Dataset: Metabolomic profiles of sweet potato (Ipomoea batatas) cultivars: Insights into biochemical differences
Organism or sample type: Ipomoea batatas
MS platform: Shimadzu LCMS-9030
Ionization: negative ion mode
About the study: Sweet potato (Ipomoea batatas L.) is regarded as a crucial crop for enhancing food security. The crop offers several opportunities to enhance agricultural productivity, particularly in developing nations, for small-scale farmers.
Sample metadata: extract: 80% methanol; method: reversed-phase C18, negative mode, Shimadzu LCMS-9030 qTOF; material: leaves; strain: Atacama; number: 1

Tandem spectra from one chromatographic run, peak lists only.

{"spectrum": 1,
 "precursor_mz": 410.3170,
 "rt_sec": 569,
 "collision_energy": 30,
 "ms2": [
  {"mz": 410.3153, "abundance": 1.00}
]}

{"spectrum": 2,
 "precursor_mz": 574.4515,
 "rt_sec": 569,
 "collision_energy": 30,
 "ms2": [
  {"mz": 574.4514, "abundance": 1.00},
  {"mz": 574.5901, "abundance": 0.07}
]}

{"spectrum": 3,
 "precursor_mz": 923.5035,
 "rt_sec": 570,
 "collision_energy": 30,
 "ms2": [
  {"mz": 923.5053, "abundance": 1.00},
  {"mz": 171.0056, "abundance": 0.18},
  {"mz": 152.9931, "abundance": 0.17}
]}

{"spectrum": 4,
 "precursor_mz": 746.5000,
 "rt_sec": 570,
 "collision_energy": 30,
 "ms2": [
  {"mz": 710.5240, "abundance": 1.00},
  {"mz": 710.2499, "abundance": 0.15}
]}

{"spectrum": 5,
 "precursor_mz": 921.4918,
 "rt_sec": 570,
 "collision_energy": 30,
 "ms2": [
  {"mz": 921.4968, "abundance": 1.00},
  {"mz": 170.6818, "abundance": 0.18}
]}

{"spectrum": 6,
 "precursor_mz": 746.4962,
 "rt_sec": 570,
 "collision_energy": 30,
 "ms2": [
  {"mz": 710.5248, "abundance": 1.00},
  {"mz": 596.9545, "abundance": 0.11}
]}

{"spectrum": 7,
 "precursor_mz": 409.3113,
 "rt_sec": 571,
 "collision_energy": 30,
 "ms2": [
  {"mz": 409.3115, "abundance": 1.00},
  {"mz": 335.2409, "abundance": 0.07}
]}

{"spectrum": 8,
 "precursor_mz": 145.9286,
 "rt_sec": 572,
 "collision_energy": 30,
 "ms2": [
  {"mz": 100.9254, "abundance": 1.00}
]}

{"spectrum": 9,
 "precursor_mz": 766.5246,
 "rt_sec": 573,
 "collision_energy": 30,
 "ms2": [
  {"mz": 766.5219, "abundance": 1.00},
  {"mz": 113.0250, "abundance": 0.14}
]}

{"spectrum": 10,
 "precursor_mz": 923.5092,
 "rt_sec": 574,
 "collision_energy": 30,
 "ms2": [
  {"mz": 923.5078, "abundance": 1.00},
  {"mz": 674.9920, "abundance": 0.08}
]}

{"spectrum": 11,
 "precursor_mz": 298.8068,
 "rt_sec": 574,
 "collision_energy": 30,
 "ms2": [
  {"mz": 126.9043, "abundance": 1.00}
]}

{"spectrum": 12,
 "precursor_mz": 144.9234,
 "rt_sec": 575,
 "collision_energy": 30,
 "ms2": [
  {"mz": 100.9348, "abundance": 1.00}
]}
